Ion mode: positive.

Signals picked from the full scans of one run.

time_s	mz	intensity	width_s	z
204	552.587	1.6e1	3	-
204	159.968	1.5e1	5	-
204	112.014	1.5e1	11	-
204	142.962	9.1e0	6	-
205	147.042	3.4e1	5	-
205	115.967	1.6e1	12	-
205	100.509	1.0e1	7	-
205	143.955	9.1e0	6	-
206	111.988	1.4e1	4	-
206	201.005	1.4e1	4	-
206	114.961	1.0e1	4	-
206	155.002	2.5e1	6	-
208	111.983	1.6e1	5	-
208	116.066	9.1e0	4	-
208	693.075	3.5e1	3	-
208	445.256	2.5e1	3	-
209	130.966	4.3e1	28	-
210	128.952	5.2e1	19	-
210	157.998	1.0e1	8	-
211	115.963	1.8e1	7	-
211	139.973	1.1e1	3	-
211	757.181	1.3e1	5	-
211	114.969	1.2e1	4	-
212	169.978	1.0e1	4	-
212	102.091	2.9e1	15	-
212	530.275	1.4e1	5	-
213	347.124	5.6e1	3	-
213	530.005	1.8e1	3	-
213	117.089	5.1e1	3	-
214	111.018	3.7e1	43	-
214	100.506	1.5e1	4	-
215	295.129	3.5e1	3	-
215	377.178	1.3e1	5	-
215	293.122	4.4e1	3	-
215	344.225	2.5e1	2	-
216	681.068	3.9e1	4	-
216	619.102	2.3e1	3	-
216	924.629	1.8e1	4	-
216	545.123	1.1e1	5	-
216	634.055	5.6e1	5	-
